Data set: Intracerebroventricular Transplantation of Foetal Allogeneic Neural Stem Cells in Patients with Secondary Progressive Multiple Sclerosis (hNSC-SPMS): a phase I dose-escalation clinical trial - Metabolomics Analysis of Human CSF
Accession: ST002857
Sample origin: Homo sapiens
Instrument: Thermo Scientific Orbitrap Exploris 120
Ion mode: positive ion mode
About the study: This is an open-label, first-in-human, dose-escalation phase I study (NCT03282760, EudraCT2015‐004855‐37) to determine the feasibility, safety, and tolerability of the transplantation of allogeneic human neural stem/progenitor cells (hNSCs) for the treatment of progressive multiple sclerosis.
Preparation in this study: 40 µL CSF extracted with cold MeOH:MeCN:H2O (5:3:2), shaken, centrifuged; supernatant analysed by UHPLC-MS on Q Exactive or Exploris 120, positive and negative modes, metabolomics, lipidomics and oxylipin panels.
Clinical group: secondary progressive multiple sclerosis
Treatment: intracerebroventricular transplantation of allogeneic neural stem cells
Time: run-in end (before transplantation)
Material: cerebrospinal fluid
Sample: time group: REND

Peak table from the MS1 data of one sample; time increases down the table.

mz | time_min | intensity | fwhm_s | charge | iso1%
204.9668 | 1.70 | 7.7e4 | 32 | - | -
215.0162 | 1.70 | 7.4e4 | 5 | - | -
157.0859 | 1.71 | 5.2e4 | 6 | - | -
194.1176 | 1.71 | 1.2e5 | 2 | - | -
119.0295 | 1.72 | 7.0e4 | 1 | - | -
247.1665 | 1.73 | 1.4e5 | 1 | - | -
252.0727 | 1.74 | 1.7e5 | 1 | - | -
220.1179 | 1.74 | 6.5e4 | 1 | - | -
156.0421 | 1.74 | 8.3e4 | 15 | - | -
219.1068 | 1.75 | 3.6e5 | 1 | - | -
166.0862 | 1.75 | 9.6e4 | 4 | - | -
159.0258 | 1.75 | 8.8e4 | 1 | - | -
173.1284 | 1.76 | 2.4e5 | 1 | - | -
217.1046 | 1.76 | 1.8e5 | 1 | - | -
211.1329 | 1.76 | 4.6e4 | 18 | - | -
232.1543 | 1.76 | 5.7e5 | 2 | 1 | 10
195.1227 | 1.76 | 1.0e5 | 2 | - | -
174.1124 | 1.76 | 5.8e4 | 2 | - | -
98.0163 | 1.76 | 5.8e4 | 4 | - | -
298.0968 | 1.77 | 4.0e5 | 1 | - | -
157.0835 | 1.77 | 2.5e5 | 2 | - | -
253.2162 | 1.77 | 1.9e5 | 80 | - | -
247.1288 | 1.77 | 1.9e5 | 1 | - | -
136.1122 | 1.77 | 1.2e5 | 2 | - | -
229.1546 | 1.77 | 5.9e4 | 1 | - | -
258.2177 | 1.77 | 1.5e5 | 1 | - | -
230.1862 | 1.77 | 8.2e4 | 1 | - | -
112.5197 | 1.77 | 7.3e4 | 5 | - | -
189.9798 | 1.77 | 5.7e4 | 3 | - | -
173.0808 | 1.77 | 5.4e4 | 6 | - | -
100.1123 | 1.77 | 5.3e4 | 8 | - | -
259.0138 | 1.77 | 5.0e4 | 1 | - | -
152.1070 | 1.78 | 2.5e5 | 1 | - | -
239.1489 | 1.78 | 2.5e5 | 1 | - | -
261.1309 | 1.78 | 2.4e5 | 1 | - | -
146.1176 | 1.78 | 1.6e5 | 1 | - | -
83.0605 | 1.78 | 7.0e4 | 4 | - | -
147.9774 | 1.78 | 4.8e4 | 3 | - | -
300.1986 | 1.78 | 5.8e5 | 1 | - | -
261.1445 | 1.78 | 3.3e5 | 1 | - | -
159.0917 | 1.78 | 1.2e5 | 1 | - | -
316.2119 | 1.79 | 6.8e5 | 1 | 1 | 18
305.1571 | 1.79 | 3.2e5 | 1 | - | -
199.9879 | 1.79 | 2.4e5 | 50 | - | -
195.1128 | 1.79 | 2.4e5 | 1 | - | -
283.1752 | 1.79 | 2.2e5 | 2 | - | -
115.0755 | 1.79 | 1.1e5 | 2 | - | -
244.1543 | 1.79 | 2.3e5 | 1 | - | -
197.1285 | 1.79 | 1.2e5 | 1 | - | -
116.5243 | 1.79 | 7.5e4 | 2 | - | -
365.1935 | 1.79 | 6.2e4 | 16 | - | -
241.2162 | 1.79 | 5.9e4 | 38 | - | -
200.9957 | 1.79 | 5.6e4 | 8 | - | -
147.0309 | 1.79 | 5.3e4 | 5 | - | -
411.0938 | 1.79 | 4.5e4 | 7 | - | -
486.1130 | 1.79 | 4.5e4 | 6 | - | -
344.2279 | 1.79 | 5.2e5 | 1 | - | -
349.1834 | 1.79 | 2.9e5 | 1 | - | -
295.1289 | 1.79 | 1.4e5 | 1 | - | -
187.0965 | 1.79 | 6.2e4 | 21 | - | -
183.0991 | 1.80 | 3.7e5 | 1 | - | -
327.2015 | 1.80 | 1.4e5 | 1 | - | -
143.1067 | 1.80 | 9.1e4 | 2 | - | -
201.1120 | 1.80 | 5.3e4 | 24 | - | -
150.0142 | 1.80 | 4.4e4 | 35 | - | -
388.2542 | 1.80 | 7.4e5 | 1 | - | -
150.1277 | 1.80 | 1.7e5 | 1 | - | -
141.0911 | 1.80 | 4.8e4 | 57 | - | -
255.1565 | 1.81 | 1.4e5 | 5 | - | -
225.1096 | 1.81 | 9.2e4 | 2 | - | -
955.2640 | 1.81 | 6.9e5 | 1 | - | -
891.5805 | 1.81 | 6.8e5 | 1 | - | -
891.3807 | 1.81 | 6.7e5 | 1 | 3 | 105
955.0488 | 1.81 | 6.4e5 | 1 | - | -
835.7320 | 1.81 | 6.3e5 | 1 | - | -
955.1922 | 1.81 | 6.2e5 | 1 | 1 | 22
835.7944 | 1.81 | 6.0e5 | 1 | - | -
955.4077 | 1.81 | 5.9e5 | 1 | - | -
836.1066 | 1.81 | 5.9e5 | 1 | - | -
786.6891 | 1.81 | 5.5e5 | 1 | - | -
891.7796 | 1.81 | 5.3e5 | 1 | - | -
834.9820 | 1.81 | 5.2e5 | 1 | - | -
834.7952 | 1.81 | 5.1e5 | 1 | - | -
890.4479 | 1.81 | 4.8e5 | 1 | - | -
953.9778 | 1.81 | 4.6e5 | 1 | - | -
953.9063 | 1.81 | 4.2e5 | 1 | 1 | 82
786.7493 | 1.81 | 4.2e5 | 1 | - | -
786.8067 | 1.81 | 4.2e5 | 1 | - | -
953.8354 | 1.81 | 4.2e5 | 1 | - | -
890.5796 | 1.81 | 4.1e5 | 1 | - | -
834.9215 | 1.81 | 3.9e5 | 1 | - | -
786.8655 | 1.81 | 3.8e5 | 1 | - | -
954.1208 | 1.81 | 3.7e5 | 1 | - | -
890.3142 | 1.81 | 3.2e5 | 2 | 3 | 114
954.0497 | 1.81 | 3.1e5 | 1 | - | -
834.8578 | 1.81 | 3.0e5 | 1 | - | -
890.3807 | 1.81 | 2.7e5 | 1 | 3 | 95
955.6198 | 1.81 | 2.2e5 | 1 | - | -
891.9794 | 1.81 | 1.9e5 | 1 | - | -
956.5486 | 1.81 | 1.7e5 | 1 | - | -
835.8573 | 1.82 | 6.6e5 | 1 | - | -
835.9201 | 1.82 | 5.6e5 | 1 | - | -
890.5132 | 1.82 | 3.8e5 | 1 | - | -
954.1944 | 1.82 | 3.5e5 | 1 | - | -
835.6695 | 1.82 | 2.2e5 | 1 | - | -
785.9257 | 1.82 | 1.6e5 | 1 | - | -
836.9823 | 1.82 | 9.9e4 | 1 | - | -
164.1434 | 1.82 | 2.3e5 | 1 | - | -
114.0915 | 1.83 | 6.7e5 | 1 | - | -
265.1183 | 1.83 | 4.8e5 | 1 | - | -
185.0808 | 1.83 | 6.3e4 | 61 | - | -
459.2567 | 1.83 | 2.2e5 | 2 | - | -
112.5189 | 1.83 | 1.0e5 | 10 | - | -
127.0755 | 1.83 | 5.7e4 | 9 | - | -
215.1253 | 1.84 | 2.9e5 | 1 | - | -
737.7317 | 1.84 | 2.3e5 | 2 | - | -
737.6202 | 1.84 | 1.9e5 | 2 | - | -
189.1485 | 1.84 | 1.3e5 | 2 | - | -
239.1755 | 1.84 | 1.1e5 | 2 | - | -
253.1409 | 1.84 | 1.1e5 | 3 | - | -
948.0813 | 1.84 | 1.1e5 | 2 | - | -
362.2256 | 1.84 | 7.3e4 | 83 | - | -
163.0390 | 1.84 | 4.3e5 | 1 | - | -
211.1304 | 1.84 | 3.2e5 | 2 | - | -
171.1379 | 1.84 | 2.4e5 | 2 | - | -
107.0199 | 1.84 | 1.4e5 | 11 | - | -
147.0309 | 1.84 | 7.0e4 | 5 | - | -
115.9642 | 1.84 | 3.0e5 | 15 | - | -
192.9762 | 1.84 | 2.8e5 | 18 | - | -
169.0847 | 1.84 | 1.4e5 | 3 | - | -
269.1384 | 1.84 | 1.2e5 | 39 | - | -
115.0755 | 1.84 | 1.1e5 | 4 | - | -
170.1176 | 1.84 | 7.0e4 | 2 | - | -
156.1019 | 1.85 | 5.3e5 | 1 | - | -
385.2199 | 1.85 | 3.4e5 | 1 | - | -
363.2378 | 1.85 | 3.4e5 | 1 | - | -
269.2112 | 1.85 | 2.6e5 | 86 | - | -
283.1878 | 1.85 | 1.2e5 | 2 | - | -
102.0916 | 1.85 | 7.3e4 | 3 | - | -
213.1418 | 1.85 | 6.6e5 | 2 | - | -
767.0918 | 1.85 | 1.1e5 | 4 | - | -
95.5019 | 1.85 | 9.3e4 | 9 | - | -
116.5243 | 1.85 | 7.3e4 | 6 | - | -
190.9793 | 1.86 | 4.9e5 | 28 | - | -
90.5070 | 1.86 | 4.7e5 | 14 | - | -
114.9643 | 1.86 | 1.1e5 | 14 | - | -
837.8412 | 1.86 | 8.9e4 | 2 | - | -
185.0809 | 1.86 | 6.8e4 | 4 | - | -
187.0965 | 1.86 | 6.6e4 | 11 | - | -
295.1153 | 1.86 | 5.8e4 | 4 | - | -
140.9617 | 1.86 | 5.5e4 | 2 | - | -
170.0964 | 1.86 | 1.9e5 | 86 | - | -
234.1320 | 1.86 | 8.1e4 | 5 | - | -
959.2187 | 1.86 | 7.3e4 | 2 | - | -
361.2222 | 1.87 | 3.5e5 | 84 | - | -
73.0648 | 1.87 | 1.2e5 | 1 | - | -
862.6016 | 1.87 | 1.1e5 | 3 | - | -
157.9885 | 1.87 | 7.8e4 | 9 | - | -
157.0132 | 1.87 | 5.9e4 | 11 | - | -
251.2006 | 1.87 | 5.9e4 | 12 | - | -
89.0084 | 1.87 | 2.7e5 | 24 | - | -
257.1680 | 1.87 | 1.8e5 | 2 | - | -
767.2045 | 1.87 | 1.5e5 | 2 | - | -
764.3129 | 1.87 | 1.2e5 | 4 | - | -
110.0602 | 1.87 | 1.1e5 | 2 | - | -
169.1223 | 1.87 | 1.0e5 | 3 | - | -
155.1067 | 1.87 | 8.2e4 | 5 | - | -
285.2424 | 1.87 | 6.4e4 | 8 | - | -
742.0782 | 1.87 | 6.1e4 | 2 | - | -
441.1887 | 1.87 | 6.0e4 | 4 | - | -
98.0138 | 1.88 | 5.1e5 | 22 | - | -
102.5093 | 1.88 | 3.4e5 | 8 | - | -
102.0341 | 1.88 | 3.3e5 | 8 | - | -
113.0169 | 1.88 | 2.5e5 | 12 | - | -
94.5024 | 1.88 | 1.7e5 | 6 | - | -
115.0391 | 1.88 | 6.6e4 | 8 | - | -
149.1173 | 1.88 | 5.8e5 | 1 | - | -
211.1441 | 1.88 | 2.5e5 | 1 | - | -
195.9934 | 1.88 | 2.4e5 | 12 | - | -
94.0452 | 1.88 | 2.4e5 | 10 | - | -
155.9935 | 1.88 | 2.0e5 | 13 | - | -
103.5078 | 1.88 | 2.0e5 | 6 | - | -
90.0054 | 1.88 | 1.4e5 | 10 | - | -
112.9670 | 1.88 | 1.2e5 | 12 | - | -
158.9861 | 1.88 | 1.2e5 | 12 | - | -
865.6014 | 1.88 | 1.1e5 | 1 | - | -
838.0895 | 1.88 | 9.5e4 | 2 | - | -
668.1775 | 1.88 | 8.7e4 | 11 | - | -
121.9580 | 1.88 | 6.8e4 | 5 | - | -
90.0551 | 1.88 | 6.5e4 | 6 | - | -
303.0585 | 1.88 | 6.0e4 | 3 | - | -
133.9748 | 1.88 | 5.4e4 | 6 | - | -
111.5220 | 1.89 | 4.0e5 | 10 | - | -
405.2386 | 1.89 | 1.9e5 | 81 | - | -
766.7578 | 1.89 | 1.6e5 | 5 | - | -
104.5072 | 1.89 | 1.4e5 | 8 | - | -
194.1151 | 1.89 | 1.3e5 | 2 | - | -
109.5243 | 1.89 | 1.2e5 | 14 | - | -
178.9907 | 1.89 | 1.0e5 | 12 | - | -
561.1285 | 1.89 | 1.0e5 | 4 | - | -
137.9875 | 1.89 | 8.9e4 | 9 | - | -
767.3150 | 1.89 | 8.7e4 | 2 | - | -
862.4764 | 1.89 | 8.3e4 | 3 | - | -
859.6006 | 1.89 | 8.1e4 | 3 | - | -
153.9933 | 1.89 | 7.8e4 | 12 | - | -
209.1150 | 1.89 | 7.6e4 | 4 | - | -
863.1020 | 1.89 | 6.9e4 | 3 | - | -
143.1067 | 1.89 | 6.8e4 | 2 | - | -
340.2331 | 1.89 | 2.9e5 | 1 | - | -
330.1629 | 1.89 | 1.9e5 | 81 | - | -
261.0404 | 1.89 | 1.3e5 | 1 | - | -
119.5231 | 1.89 | 1.3e5 | 10 | - | -
172.0055 | 1.89 | 1.2e5 | 12 | - | -
99.0098 | 1.89 | 1.2e5 | 6 | - | -
766.8685 | 1.89 | 1.2e5 | 4 | - | -
267.0427 | 1.89 | 1.1e5 | 1 | - | -
265.1046 | 1.89 | 1.0e5 | 2 | - | -
763.9783 | 1.89 | 9.6e4 | 3 | - | -
594.1585 | 1.89 | 9.4e4 | 16 | - | -
281.1722 | 1.89 | 9.3e4 | 4 | - | -
389.1120 | 1.89 | 8.6e4 | 12 | - | -
184.4854 | 1.89 | 8.2e4 | 12 | - | -
118.0501 | 1.89 | 6.8e4 | 13 | - | -
181.1223 | 1.89 | 6.3e4 | 1 | - | -
87.0918 | 1.89 | 5.9e4 | 12 | - | -
141.9950 | 1.89 | 5.0e4 | 3 | - | -
157.9738 | 1.89 | 4.6e4 | 2 | - | -
384.2594 | 1.89 | 5.0e5 | 1 | - | -
215.1255 | 1.89 | 4.8e5 | 1 | - | -
156.9906 | 1.89 | 2.6e5 | 13 | - | -
111.9685 | 1.89 | 2.3e5 | 10 | - | -
169.0859 | 1.89 | 8.4e4 | 8 | - | -
318.8867 | 1.89 | 7.7e4 | 4 | - | -
175.0899 | 1.89 | 6.5e4 | 15 | - | -
98.0162 | 1.89 | 6.5e4 | 8 | - | -
287.9802 | 1.89 | 5.4e4 | 4 | - | -
170.1176 | 1.89 | 4.5e4 | 4 | - | -
273.1673 | 1.90 | 3.6e5 | 1 | - | -
111.5193 | 1.90 | 3.4e5 | 11 | - | -
859.3496 | 1.90 | 1.1e5 | 2 | - | -
259.1541 | 1.90 | 8.5e4 | 10 | - | -
328.9155 | 1.90 | 8.4e4 | 5 | - | -
187.1263 | 1.90 | 6.7e4 | 14 | - | -
486.1131 | 1.90 | 6.6e4 | 12 | - | -
132.0657 | 1.90 | 6.4e4 | 8 | - | -
300.2615 | 1.90 | 6.2e4 | 12 | - | -
173.9816 | 1.90 | 6.0e4 | 7 | - | -
472.3118 | 1.90 | 3.3e5 | 1 | - | -
559.1317 | 1.90 | 3.2e5 | 16 | - | -
93.5040 | 1.90 | 2.6e5 | 6 | - | -
117.9597 | 1.90 | 1.5e5 | 10 | - | -
555.1764 | 1.90 | 1.4e5 | 6 | - | -
112.5197 | 1.90 | 1.4e5 | 6 | - | -
195.1855 | 1.90 | 1.1e5 | 1 | - | -
123.9549 | 1.90 | 4.4e4 | 2 | - | -
110.5188 | 1.91 | 3.6e5 | 9 | - | -
137.1326 | 1.91 | 2.4e5 | 1 | - | -
167.9986 | 1.91 | 1.2e5 | 12 | - | -
171.9848 | 1.91 | 1.1e5 | 7 | - | -
213.9829 | 1.91 | 6.2e4 | 4 | - | -
582.2076 | 1.91 | 5.6e4 | 2 | - | -
487.1099 | 1.91 | 5.2e4 | 2 | - | -
246.2428 | 1.91 | 7.5e5 | 1 | - | -
441.2462 | 1.91 | 2.7e5 | 2 | 1 | 30
114.0173 | 1.91 | 2.5e5 | 8 | - | -
116.0152 | 1.91 | 1.4e5 | 6 | - | -
175.0342 | 1.91 | 1.4e5 | 1 | - | -
235.2057 | 1.91 | 6.7e4 | 10 | - | -
141.0911 | 1.91 | 6.6e4 | 6 | - | -
285.2056 | 1.91 | 6.3e4 | 10 | - | -
130.0500 | 1.91 | 5.7e4 | 9 | - | -
311.1467 | 1.91 | 5.6e4 | 2 | - | -
115.0157 | 1.92 | 1.7e5 | 9 | - | -
520.1391 | 1.92 | 1.3e5 | 27 | - | -
537.1497 | 1.92 | 8.2e4 | 9 | - | -
213.1486 | 1.92 | 7.6e4 | 2 | - | -
480.1575 | 1.92 | 6.0e4 | 10 | - | -
225.0605 | 1.92 | 5.7e4 | 6 | - | -
360.3190 | 1.92 | 5.1e4 | 2 | - | -
110.5205 | 1.92 | 5.3e5 | 12 | - | -
265.9598 | 1.92 | 2.6e5 | 1 | - | -
327.2168 | 1.92 | 1.3e5 | 1 | - | -
158.0812 | 1.92 | 7.5e4 | 9 | - | -
339.1416 | 1.92 | 5.7e4 | 1 | - | -
113.0599 | 1.92 | 4.8e4 | 2 | - | -
159.1128 | 1.92 | 4.5e4 | 11 | - | -
367.2092 | 1.93 | 2.5e5 | 2 | - | -
171.0139 | 1.93 | 2.1e5 | 1 | - | -
445.2775 | 1.93 | 1.2e5 | 1 | - | -
291.1957 | 1.93 | 9.6e4 | 1 | - | -
227.1642 | 1.93 | 8.7e4 | 2 | - | -
742.1963 | 1.93 | 6.2e4 | 21 | - | -
277.1046 | 1.93 | 5.7e4 | 1 | - | -
123.0555 | 1.93 | 5.3e4 | 2 | - | -
165.0910 | 1.93 | 4.8e4 | 3 | - | -
265.1411 | 1.93 | 4.8e4 | 4 | - | -
125.0962 | 1.93 | 4.7e4 | 2 | - | -
198.4971 | 1.93 | 4.7e4 | 1 | - | -
153.0547 | 1.93 | 3.1e5 | 1 | - | -
158.0634 | 1.93 | 2.9e5 | 1 | - | -
267.1566 | 1.93 | 2.7e5 | 1 | - | -
225.0429 | 1.93 | 1.4e5 | 1 | - | -
119.0295 | 1.93 | 1.3e5 | 8 | - | -
127.1119 | 1.93 | 1.2e5 | 4 | - | -
364.9603 | 1.93 | 1.2e5 | 2 | - | -
141.9834 | 1.93 | 1.0e5 | 8 | - | -
344.2150 | 1.93 | 8.8e4 | 14 | - | -
110.0602 | 1.93 | 8.5e4 | 2 | - | -
145.1223 | 1.93 | 7.5e4 | 4 | - | -
354.9321 | 1.93 | 6.4e4 | 12 | - | -
309.1309 | 1.93 | 5.9e4 | 3 | - | -
309.2061 | 1.93 | 5.8e4 | 1 | - | -
359.0285 | 1.93 | 5.3e4 | 1 | - | -
243.1592 | 1.93 | 5.1e4 | 4 | - | -
337.1624 | 1.93 | 4.9e4 | 5 | - | -
175.9804 | 1.93 | 4.7e4 | 2 | - | -
209.1536 | 1.93 | 4.7e4 | 3 | - | -
223.9884 | 1.93 | 4.7e5 | 19 | - | -
131.5336 | 1.93 | 3.6e5 | 11 | - | -
345.2273 | 1.93 | 3.1e5 | 1 | - | -
139.9633 | 1.93 | 2.2e5 | 1 | - | -
239.1615 | 1.93 | 1.4e5 | 2 | - | -
200.9958 | 1.93 | 1.0e5 | 2 | - | -
142.9592 | 1.93 | 8.7e4 | 2 | - | -
341.0336 | 1.93 | 8.7e4 | 1 | - | -
160.9644 | 1.93 | 6.9e4 | 2 | - | -
201.1121 | 1.93 | 6.4e4 | 5 | - | -
143.9590 | 1.93 | 5.7e4 | 1 | - | -
127.0755 | 1.93 | 4.5e4 | 5 | - | -
177.0398 | 1.94 | 7.2e5 | 1 | - | -
150.0444 | 1.94 | 5.3e5 | 1 | - | -
180.9898 | 1.94 | 4.7e5 | 1 | - | -
169.0347 | 1.94 | 4.5e5 | 1 | - | -
191.0709 | 1.94 | 3.8e5 | 1 | - | -
302.0201 | 1.94 | 3.2e5 | 1 | - | -
192.0507 | 1.94 | 2.9e5 | 1 | - | -
119.0138 | 1.94 | 2.6e5 | 13 | - | -
181.9883 | 1.94 | 2.4e5 | 1 | - | -
151.0241 | 1.94 | 2.4e5 | 1 | - | -
199.1692 | 1.94 | 2.4e5 | 1 | - | -
201.9909 | 1.94 | 2.1e5 | 1 | - | -
139.9880 | 1.94 | 2.1e5 | 11 | - | -
186.9810 | 1.94 | 2.0e5 | 8 | - | -
207.0867 | 1.94 | 1.9e5 | 1 | - | -
634.1509 | 1.94 | 1.8e5 | 11 | - | -
283.0305 | 1.94 | 1.5e5 | 2 | - | -
174.0401 | 1.94 | 1.5e5 | 1 | - | -
138.9954 | 1.94 | 1.5e5 | 2 | - | -
200.0005 | 1.94 | 1.3e5 | 1 | - | -
140.9617 | 1.94 | 1.1e5 | 1 | - | -
142.9620 | 1.94 | 9.6e4 | 4 | - | -
209.9460 | 1.94 | 9.0e4 | 8 | - | -
207.5023 | 1.94 | 8.6e4 | 2 | - | -
185.9833 | 1.94 | 7.1e4 | 2 | - | -
224.9885 | 1.94 | 6.0e4 | 5 | - | -
197.0004 | 1.94 | 5.3e4 | 1 | - | -
174.9567 | 1.94 | 5.1e4 | 3 | - | -
239.1279 | 1.94 | 4.8e4 | 4 | - | -
166.1120 | 1.94 | 4.2e5 | 1 | - | -
279.1202 | 1.94 | 1.7e5 | 2 | - | -
235.1330 | 1.94 | 1.1e5 | 1 | - | -
269.1386 | 1.94 | 1.1e5 | 8 | - | -
151.1118 | 1.94 | 6.0e4 | 2 | - | -
243.1955 | 1.94 | 5.8e4 | 5 | - | -
195.1380 | 1.94 | 5.7e4 | 8 | - | -
519.1391 | 1.95 | 3.0e5 | 88 | - | -
152.9949 | 1.95 | 2.5e5 | 12 | - | -
331.2094 | 1.95 | 1.4e5 | 1 | - | -
128.1071 | 1.95 | 6.0e4 | 4 | - | -
160.0968 | 1.95 | 5.8e4 | 4 | - | -
309.1674 | 1.95 | 5.2e4 | 6 | - | -
109.5218 | 1.95 | 5.0e5 | 12 | - | -
130.5334 | 1.95 | 4.7e5 | 13 | - | -
107.0705 | 1.95 | 2.3e5 | 2 | - | -
295.2269 | 1.95 | 1.5e5 | 1 | - | -
132.5313 | 1.95 | 1.5e5 | 9 | - | -
313.2374 | 1.95 | 1.3e5 | 2 | - | -
202.0161 | 1.95 | 9.8e4 | 1 | - | -
331.2481 | 1.95 | 9.4e4 | 2 | - | -
251.1253 | 1.95 | 9.4e4 | 3 | - | -
171.1013 | 1.95 | 7.3e4 | 5 | - | -
293.1361 | 1.95 | 6.5e4 | 5 | - | -
222.6057 | 1.95 | 5.7e4 | 2 | - | -
383.2042 | 1.96 | 8.8e4 | 15 | - | -
89.0598 | 1.96 | 8.3e4 | 2 | - | -
247.2268 | 1.96 | 7.9e4 | 1 | - | -
129.5431 | 1.96 | 7.5e4 | 2 | - | -
215.1279 | 1.96 | 7.0e4 | 1 | - | -
283.1898 | 1.96 | 6.7e4 | 13 | - | -
192.1748 | 1.96 | 6.3e4 | 1 | - | -
207.0991 | 1.96 | 5.8e4 | 2 | - | -
184.0015 | 1.96 | 5.5e4 | 7 | - | -
209.0130 | 1.96 | 5.1e4 | 11 | - | -
237.1097 | 1.96 | 4.5e4 | 1 | - | -
177.1274 | 1.96 | 5.6e5 | 1 | - | -
367.2091 | 1.96 | 3.5e5 | 2 | - | -
119.0295 | 1.96 | 9.4e4 | 4 | - | -
257.1369 | 1.96 | 7.5e4 | 1 | - | -
420.7916 | 1.96 | 6.7e4 | 10 | - | -
636.1485 | 1.96 | 5.2e4 | 9 | - | -
